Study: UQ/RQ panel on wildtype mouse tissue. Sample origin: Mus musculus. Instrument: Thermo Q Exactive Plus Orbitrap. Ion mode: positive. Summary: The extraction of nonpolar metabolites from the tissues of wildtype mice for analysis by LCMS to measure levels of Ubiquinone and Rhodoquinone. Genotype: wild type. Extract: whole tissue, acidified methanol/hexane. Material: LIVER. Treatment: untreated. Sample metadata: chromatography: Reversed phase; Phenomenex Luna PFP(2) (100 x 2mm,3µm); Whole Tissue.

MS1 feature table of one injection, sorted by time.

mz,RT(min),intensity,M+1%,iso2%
828.517,9.90,2.8e4,-,-
912.445,9.90,1.9e4,-,-
954.347,9.90,1.7e4,-,-
838.437,9.91,4.1e4,-,-
727.940,9.91,2.4e4,-,-
803.018,9.91,1.9e4,-,-
889.590,9.91,2.9e4,-,-
982.295,9.91,2.4e4,-,-
902.571,9.91,2.3e4,-,-
969.462,9.91,2.3e4,-,-
801.514,9.91,1.8e4,-,-
852.410,9.91,4.5e4,-,-
933.434,9.91,2.1e4,-,-
791.013,9.91,1.8e4,-,-
989.392,9.91,1.6e4,-,-
778.562,9.91,2.9e4,-,-
797.585,9.91,1.8e4,-,-
905.432,9.91,1.7e4,81,-
915.468,9.92,2.6e4,-,-
816.546,9.92,2.2e4,-,-
946.319,9.92,1.8e4,-,-
990.467,9.92,2.3e4,-,-
968.484,9.92,4.3e4,-,-
915.451,9.92,2.0e4,-,-
932.439,9.92,1.8e4,-,-
802.021,9.92,1.7e4,-,-
847.460,9.93,2.9e4,-,-
907.529,9.93,1.9e4,-,-
925.500,9.93,1.8e4,-,-
940.467,9.93,2.5e4,-,-
875.488,9.93,2.0e4,-,-
850.461,9.93,4.9e4,-,-
842.457,9.93,2.0e4,78,-
773.587,9.93,1.9e4,-,-
938.424,9.93,1.8e4,-,-
794.431,9.93,1.7e4,-,-
992.486,9.94,3.4e4,-,-
967.477,9.94,2.8e4,-,-
905.590,9.94,2.0e4,-,-
905.443,9.94,1.8e4,-,-
816.564,9.94,2.6e4,-,-
753.524,9.94,3.3e4,-,-
909.565,9.94,3.1e4,-,-
889.588,9.94,3.0e4,-,-
862.418,9.94,2.9e4,-,-
931.443,9.94,1.9e4,-,-
840.433,9.95,4.5e4,-,-
764.896,9.95,4.1e4,-,-
778.547,9.95,2.8e4,-,-
863.446,9.95,2.1e4,-,-
839.439,9.95,1.9e4,-,-
964.482,9.95,4.0e4,-,-
835.454,9.95,2.1e4,-,-
876.570,9.95,5.1e4,-,-
845.462,9.95,2.2e4,-,-
735.434,9.95,1.9e4,-,-
790.842,9.95,2.9e4,-,-
965.470,9.95,1.9e4,-,-
943.414,9.95,1.9e4,-,-
875.482,9.95,1.8e4,-,-
728.541,9.96,3.1e4,-,-
967.489,9.96,2.5e4,-,-
702.520,9.96,1.7e4,-,-
992.499,9.96,2.8e4,-,-
816.547,9.96,1.9e4,-,-
858.425,9.96,4.6e4,-,-
841.448,9.96,2.5e4,-,-
889.572,9.97,3.2e4,-,-
705.579,9.97,2.2e4,-,-
861.557,9.97,2.0e4,-,-
939.461,9.97,2.7e4,-,-
771.996,9.97,2.4e4,-,-
884.437,9.97,2.3e4,-,-
784.998,9.97,1.7e4,-,-
791.012,9.97,1.6e4,-,-
993.491,9.97,1.6e4,-,-
904.594,9.98,4.8e4,56,-
765.750,9.98,4.9e4,-,-
859.414,9.98,3.9e4,-,-
764.896,9.98,3.5e4,-,-
829.542,9.98,2.4e4,-,-
905.584,9.98,2.1e4,-,-
851.469,9.98,2.0e4,-,-
902.409,9.98,1.7e4,80,-
853.425,9.98,2.0e4,-,-
771.567,9.98,3.3e4,-,-
872.464,9.98,1.6e4,-,-
902.590,9.99,3.3e4,-,-
728.536,9.99,2.9e4,-,-
768.911,9.99,2.6e4,-,-
882.513,10.00,3.4e4,-,-
791.984,10.00,4.1e4,-,-
886.435,10.01,4.6e4,-,-
883.548,10.01,2.5e4,-,-
940.512,10.01,1.9e4,-,-
964.532,10.01,4.0e4,46,-
942.541,10.01,3.7e4,-,-
904.608,10.01,3.6e4,-,-
816.561,10.01,2.6e4,-,-
943.526,10.01,1.8e4,-,-
919.539,10.01,3.0e4,-,-
831.564,10.01,1.8e4,-,-
778.555,10.01,3.2e4,-,-
805.564,10.02,4.8e4,-,-
857.577,10.02,3.7e4,-,-
795.570,10.02,1.7e4,-,-
736.488,10.02,2.7e4,50,-
894.460,10.02,2.3e4,-,-
822.444,10.02,2.0e4,-,-
883.537,10.02,3.7e4,-,-
980.440,10.02,1.8e4,-,-
935.442,10.02,1.7e4,-,-
850.571,10.02,4.0e4,-,-
848.550,10.02,3.5e4,-,-
897.520,10.02,2.1e4,-,-
920.457,10.03,4.5e4,-,-
893.459,10.03,4.0e4,-,-
887.429,10.03,2.6e4,-,-
844.458,10.03,2.5e4,-,-
971.473,10.03,2.3e4,-,-
900.561,10.03,1.8e4,-,-
851.556,10.03,1.7e4,-,-
879.487,10.03,1.7e4,-,-
842.432,10.03,3.5e4,-,-
796.595,10.03,2.9e4,-,-
946.470,10.03,2.7e4,-,-
869.456,10.03,2.3e4,-,-
871.469,10.03,1.8e4,-,-
902.456,10.03,4.7e4,-,-
931.541,10.03,3.8e4,61,-
911.568,10.03,3.8e4,-,-
954.413,10.03,3.7e4,48,-
934.410,10.03,2.9e4,48,-
889.415,10.03,2.2e4,-,-
914.454,10.03,1.9e4,-,-
929.519,10.03,3.3e4,48,-
878.473,10.03,3.2e4,-,-
896.543,10.03,3.0e4,-,-
846.447,10.03,2.2e4,-,-
921.469,10.03,2.2e4,-,-
858.522,10.04,4.7e4,-,-
970.477,10.04,3.5e4,-,-
854.590,10.04,2.8e4,-,-
754.543,10.04,2.2e4,-,-
818.574,10.04,1.9e4,-,-
961.443,10.04,1.7e4,64,-
892.452,10.04,3.7e4,-,-
870.444,10.04,3.4e4,-,-
854.564,10.04,2.6e4,-,-
888.435,10.04,2.4e4,71,-
965.521,10.04,2.0e4,-,-
849.541,10.04,1.9e4,-,-
941.499,10.04,1.8e4,-,-
855.428,10.04,1.8e4,-,-
874.552,10.04,2.8e4,-,-
701.408,10.04,1.8e4,-,-
912.419,10.04,2.8e4,-,-
619.306,10.04,2.0e4,-,-
960.443,10.05,1.6e4,-,-
860.541,10.05,4.0e4,-,-
862.411,10.05,3.1e4,-,-
846.466,10.05,2.2e4,-,-
931.526,10.05,1.9e4,-,-
932.515,10.06,1.8e4,53,90
842.452,10.06,1.7e4,-,-
822.562,10.06,4.7e4,-,-
872.570,10.06,2.6e4,-,-
912.443,10.06,2.0e4,-,-
801.468,10.06,1.9e4,-,-
726.550,10.06,1.6e4,-,-
797.541,10.06,3.9e4,-,-
800.442,10.06,3.8e4,-,-
906.627,10.06,2.8e4,-,-
862.440,10.06,2.7e4,-,-
826.473,10.07,2.3e4,65,-
826.452,10.07,3.2e4,-,-
897.481,10.07,2.7e4,-,-
916.522,10.07,1.6e4,-,-
841.444,10.07,2.9e4,-,-
925.524,10.07,2.4e4,-,-
771.581,10.07,3.1e4,-,-
923.504,10.07,2.2e4,-,-
913.442,10.07,2.1e4,-,-
849.477,10.07,1.9e4,-,-
856.595,10.08,2.6e4,-,-
809.472,10.08,3.2e4,-,-
898.486,10.08,1.7e4,-,-
870.460,10.08,1.7e4,-,-
840.435,10.08,5.1e4,-,-
874.487,10.08,2.4e4,-,-
849.455,10.08,2.3e4,-,-
820.431,10.09,4.8e4,-,-
822.441,10.09,2.6e4,-,-
891.469,10.09,1.8e4,-,-
886.559,10.09,3.4e4,-,-
790.234,10.09,2.6e4,-,-
858.536,10.10,2.0e4,-,-
846.449,10.10,2.7e4,-,-
830.425,10.10,2.8e4,-,-
863.444,10.10,2.0e4,-,-
771.588,10.10,3.6e4,-,-
889.576,10.10,2.5e4,-,-
861.535,10.11,2.6e4,-,-
771.997,10.11,2.4e4,-,-
925.515,10.11,1.7e4,-,-
923.499,10.11,1.6e4,-,-
857.404,10.11,2.7e4,-,-
882.512,10.11,2.1e4,-,-
856.422,10.12,4.1e4,-,-
880.430,10.12,2.6e4,-,-
759.444,10.12,2.5e4,-,-
779.985,10.12,2.0e4,-,-
855.409,10.12,3.4e4,-,-
794.439,10.12,2.4e4,65,-
783.999,10.12,1.8e4,-,-
860.550,10.12,4.9e4,-,-
830.401,10.12,2.9e4,-,-
848.460,10.13,5.1e4,-,-
841.452,10.13,2.1e4,-,-
821.441,10.13,3.8e4,-,-
831.435,10.13,1.8e4,-,-
910.543,10.13,1.7e4,-,-
829.560,10.13,3.7e4,-,-
771.568,10.13,3.4e4,-,-
826.490,10.13,1.8e4,-,-
849.474,10.14,2.7e4,-,-
754.547,10.14,1.9e4,-,-
941.479,10.14,1.8e4,-,-
780.995,10.14,1.6e4,-,-
818.577,10.14,1.6e4,-,-
892.464,10.14,1.6e4,-,-
820.446,10.14,4.8e4,-,-
805.508,10.14,2.1e4,-,-
798.575,10.14,2.0e4,-,-
844.465,10.14,1.9e4,64,-
850.477,10.15,2.4e4,-,-
860.535,10.15,4.3e4,-,-
822.428,10.15,3.2e4,-,-
889.589,10.15,2.5e4,-,-
795.571,10.15,1.6e4,-,-
796.448,10.15,1.7e4,-,-
728.530,10.15,3.8e4,-,-
841.441,10.15,2.3e4,-,-
913.455,10.15,1.9e4,65,-
784.990,10.16,2.1e4,-,-
771.569,10.16,2.8e4,-,-
766.827,10.16,2.3e4,-,-
874.499,10.16,2.1e4,-,-
825.473,10.16,1.8e4,-,-
814.687,10.16,4.7e4,-,-
818.441,10.16,4.8e4,-,-
908.531,10.16,2.2e4,-,-
753.537,10.17,2.5e4,-,-
805.509,10.17,2.5e4,-,-
804.997,10.17,1.7e4,-,-
861.549,10.17,2.8e4,-,-
850.468,10.18,2.8e4,-,-
858.515,10.18,1.8e4,-,-
862.438,10.18,2.1e4,-,-
866.450,10.18,3.2e4,-,-
890.443,10.19,2.4e4,-,-
797.579,10.19,1.9e4,-,-
774.551,10.19,2.1e4,-,-
844.467,10.19,1.8e4,-,-
855.428,10.20,2.0e4,-,-
777.528,10.20,1.7e4,-,-
829.557,10.20,3.4e4,-,-
771.591,10.20,3.4e4,-,-
773.589,10.20,2.0e4,-,-
818.431,10.21,3.3e4,-,-
889.588,10.21,2.5e4,-,-
804.498,10.21,3.9e4,-,-
830.426,10.22,2.7e4,-,-
846.462,10.22,2.4e4,-,-
890.460,10.22,1.8e4,-,-
764.293,10.22,4.2e4,-,-
814.671,10.22,4.1e4,-,-
822.450,10.23,2.1e4,-,-
771.585,10.23,3.5e4,-,-
778.543,10.23,2.6e4,-,-
858.514,10.23,1.8e4,-,-
774.537,10.23,2.5e4,-,-
874.494,10.23,2.2e4,-,-
766.766,10.23,1.9e4,-,-
884.529,10.23,1.8e4,-,-
741.958,10.24,2.7e4,-,-
741.801,10.24,2.0e4,-,-
820.438,10.24,3.7e4,-,-
815.540,10.24,2.0e4,-,-
939.470,10.25,1.7e4,-,-
790.233,10.25,2.0e4,-,-
740.743,10.26,4.5e4,-,-
740.875,10.26,1.9e4,-,-
764.747,10.26,3.6e4,-,-
754.547,10.27,1.9e4,-,-
778.478,10.27,2.9e4,-,-
771.567,10.27,2.8e4,-,-
865.451,10.27,2.6e4,-,-
854.423,10.27,2.3e4,76,-
771.585,10.28,3.3e4,-,-
792.992,10.28,1.9e4,-,-
773.586,10.28,2.0e4,-,-
856.408,10.28,2.5e4,-,-
797.579,10.28,2.1e4,-,-
818.428,10.28,2.5e4,-,-
820.584,10.29,2.2e4,-,-
851.490,10.29,1.7e4,-,-
796.593,10.29,4.4e4,-,-
754.556,10.29,1.8e4,-,-
830.424,10.29,1.9e4,-,-
759.451,10.29,1.7e4,-,-
706.580,10.29,1.6e4,-,-
766.827,10.30,3.4e4,-,-
776.537,10.30,2.2e4,-,-
796.446,10.30,1.8e4,-,-
857.424,10.30,1.6e4,-,-
820.444,10.30,3.3e4,-,-
779.480,10.30,2.2e4,-,-
761.464,10.30,1.8e4,-,-
740.169,10.31,1.6e4,-,-
889.576,10.31,2.2e4,-,-
906.602,10.31,2.2e4,-,-
910.541,10.32,2.1e4,-,-
858.517,10.32,1.9e4,-,-
775.546,10.32,2.8e4,-,-
785.003,10.32,2.0e4,-,-
771.566,10.32,3.1e4,-,-
692.514,10.32,2.5e4,-,-
889.590,10.32,2.3e4,-,-
822.453,10.33,2.2e4,-,-
740.302,10.33,4.1e4,-,-
861.555,10.33,2.9e4,-,-
908.532,10.33,2.4e4,-,-
906.617,10.33,2.2e4,-,-
818.437,10.33,2.2e4,-,-
735.429,10.33,2.2e4,-,-
865.444,10.33,2.0e4,-,-
852.550,10.34,1.7e4,-,-
822.432,10.34,2.5e4,-,-
883.526,10.34,2.1e4,-,-
740.247,10.34,4.9e4,-,-
823.452,10.34,2.1e4,-,-
790.238,10.34,1.9e4,-,-
824.457,10.35,4.0e4,-,-
861.562,10.36,2.9e4,-,-
791.430,10.36,2.0e4,-,-
814.538,10.37,4.5e4,-,-
795.574,10.38,1.7e4,-,-
771.565,10.38,3.2e4,-,-
803.480,10.38,2.9e4,-,-
776.540,10.39,2.8e4,-,-
858.517,10.39,2.0e4,-,-
861.555,10.40,3.3e4,-,-
773.587,10.40,2.0e4,-,-
766.247,10.40,4.3e4,43,-
766.305,10.40,4.0e4,-,-
820.441,10.40,3.9e4,-,-
779.556,10.41,2.4e4,-,-
906.619,10.41,2.0e4,-,-
867.470,10.42,2.1e4,51,-
761.457,10.42,1.9e4,-,-
858.500,10.42,1.9e4,-,-
830.557,10.42,2.3e4,-,-
830.425,10.42,1.9e4,-,-
874.502,10.42,1.7e4,-,-
798.579,10.42,2.1e4,-,-
865.443,10.42,2.3e4,-,-
854.424,10.42,2.1e4,-,-
822.434,10.43,2.3e4,-,-
856.575,10.43,2.2e4,-,-
889.575,10.43,1.8e4,-,-
796.581,10.43,4.3e4,-,-
852.540,10.43,1.7e4,-,-
856.435,10.43,2.7e4,-,-
867.459,10.44,2.7e4,-,-
865.453,10.44,2.2e4,-,-
830.578,10.44,2.1e4,-,-
884.527,10.44,1.8e4,-,-
741.799,10.44,1.6e4,-,-
818.426,10.44,2.5e4,-,-
890.460,10.44,1.7e4,83,-
785.001,10.44,1.7e4,-,-
771.579,10.45,3.3e4,-,-
851.492,10.45,2.1e4,-,-
761.465,10.46,1.6e4,-,-
874.493,10.46,1.9e4,67,-
841.451,10.46,2.3e4,-,-
797.579,10.46,1.9e4,-,-
788.633,10.47,4.1e4,-,-
815.542,10.47,1.7e4,-,-
848.457,10.47,2.7e4,-,-
803.483,10.48,2.5e4,-,-
795.570,10.48,2.1e4,-,-
797.590,10.48,2.0e4,-,-
814.555,10.48,3.4e4,-,-
706.580,10.48,1.6e4,-,-
850.478,10.49,3.6e4,-,-
889.588,10.50,2.3e4,-,-
883.524,10.50,2.6e4,-,-
803.494,10.50,2.1e4,-,-
